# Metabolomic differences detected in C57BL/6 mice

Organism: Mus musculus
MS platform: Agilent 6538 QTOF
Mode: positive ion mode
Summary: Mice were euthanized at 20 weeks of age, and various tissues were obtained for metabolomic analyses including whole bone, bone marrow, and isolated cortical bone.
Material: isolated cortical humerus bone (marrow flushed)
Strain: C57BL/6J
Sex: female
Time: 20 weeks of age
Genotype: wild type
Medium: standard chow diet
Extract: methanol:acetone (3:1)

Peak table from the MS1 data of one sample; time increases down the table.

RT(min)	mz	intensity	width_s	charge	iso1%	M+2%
22.10	650.763	1.3e3	19	-	-	-
22.10	366.816	1.3e3	18	-	-	-
22.12	338.337	2.3e3	16	-	-	-
22.12	172.089	2.0e3	20	-	-	-
22.12	223.878	1.9e3	16	-	-	-
22.12	422.846	1.4e3	19	-	-	-
22.12	415.208	1.3e3	22	-	-	-
22.14	252.898	1.5e3	16	-	-	-
22.17	189.134	2.3e3	20	-	-	-
22.17	386.873	1.8e3	31	-	-	-
22.17	413.891	1.3e3	18	-	-	-
22.19	260.925	1.9e3	11	-	-	-
22.19	318.884	1.7e3	29	-	-	-
22.19	333.163	1.3e3	15	-	-	-
22.21	161.101	2.9e3	35	-	-	-
22.23	233.906	2.7e3	15	-	-	-
22.23	158.066	2.3e3	25	-	-	-
22.23	173.076	1.5e3	16	-	-	-
22.26	438.187	4.0e3	27	-	-	-
22.26	153.116	2.6e3	15	-	-	-
22.26	199.125	2.1e3	35	-	-	-
22.26	301.895	1.6e3	26	-	-	-
22.26	464.892	1.4e3	15	-	-	-
22.28	215.124	3.3e3	11	-	-	-
22.28	206.890	2.5e3	37	-	-	-
22.28	116.106	2.2e3	29	-	-	-
22.28	180.147	1.6e3	34	-	-	-
22.28	460.262	1.5e3	27	-	-	-
22.28	343.216	1.3e3	29	-	-	-
22.30	289.119	3.0e3	48	-	-	-
22.30	379.913	1.7e3	7	-	-	-
22.32	174.143	4.1e3	38	-	-	-
22.32	453.157	2.3e3	15	-	-	-
22.32	208.886	1.8e3	25	-	-	-
22.32	369.252	1.4e3	14	-	-	-
22.35	369.880	1.9e3	33	-	-	-
22.37	295.087	2.2e3	11	-	-	-
22.37	427.839	1.4e3	34	-	-	-
22.39	326.373	1.5e3	54	-	-	-
22.39	523.597	1.4e3	35	-	-	-
22.39	270.311	1.4e3	25	-	-	-
22.39	269.129	1.3e3	48	-	-	-
22.42	311.923	2.9e3	41	-	-	-
22.42	259.108	2.8e3	35	-	-	-
22.42	453.164	2.5e3	12	-	-	-
22.42	464.885	1.6e3	8	-	-	-
22.42	337.097	1.4e3	63	-	-	-
22.44	184.887	1.0e4	34	-	-	-
22.44	550.620	4.8e3	56	1	48	-
22.44	410.847	2.7e3	22	-	-	-
22.44	505.852	2.4e3	46	-	-	-
22.44	213.144	2.3e3	69	-	-	-
22.44	175.118	2.3e3	19	-	-	-
22.44	231.053	1.7e3	31	-	-	-
22.44	324.322	1.4e3	26	-	-	-
22.46	184.883	9.0e3	22	-	-	-
22.46	437.867	3.0e3	52	-	-	-
22.46	522.594	1.9e3	50	-	-	-
22.46	128.952	1.8e3	38	-	-	-
22.46	233.072	1.7e3	31	-	-	-
22.46	449.352	1.6e3	56	-	-	-
22.46	682.803	1.4e3	11	-	-	-
22.46	111.091	1.3e3	11	-	-	-
22.48	162.996	3.3e3	23	-	-	-
22.48	252.871	2.5e3	34	-	-	-
22.48	625.854	2.4e3	14	-	-	-
22.48	709.810	2.3e3	10	-	-	-
22.48	668.610	1.7e3	23	-	-	-
22.48	631.802	1.6e3	45	-	-	-
22.48	699.792	1.3e3	16	-	-	-
22.48	365.127	1.3e3	40	-	-	-
22.51	285.329	4.2e3	50	-	-	-
22.51	268.257	2.4e3	31	-	-	-
22.51	298.340	1.9e3	48	-	-	-
22.51	464.892	1.6e3	5	-	-	-
22.51	600.869	1.5e3	16	-	-	-
22.51	260.942	1.5e3	46	-	-	-
22.51	708.810	1.4e3	5	-	-	-
22.51	590.835	1.4e3	22	-	-	-
22.51	930.764	1.3e3	35	-	-	-
22.53	379.913	3.0e3	31	-	-	-
22.53	598.842	3.0e3	15	-	-	-
22.53	389.243	2.3e3	63	-	-	-
22.53	666.831	1.7e3	14	-	-	-
22.53	355.279	1.3e3	49	-	-	-
22.55	522.586	2.8e3	45	-	-	-
22.55	557.874	2.3e3	65	-	-	-
22.55	430.382	2.3e3	49	-	-	-
22.55	342.862	1.9e3	42	-	-	-
22.55	394.883	1.8e3	19	-	-	-
22.55	453.157	1.6e3	18	-	-	-
22.55	163.125	1.3e3	15	-	-	-
22.57	368.417	2.5e3	97	-	-	-
22.57	767.773	1.5e3	27	-	-	-
22.57	923.799	1.4e3	14	-	-	-
22.57	121.964	1.4e3	29	-	-	-
22.57	353.910	1.3e3	40	-	-	-
22.60	530.855	2.5e3	18	-	-	-
22.60	175.952	2.2e3	35	-	-	-
22.60	794.796	1.3e3	27	-	-	-
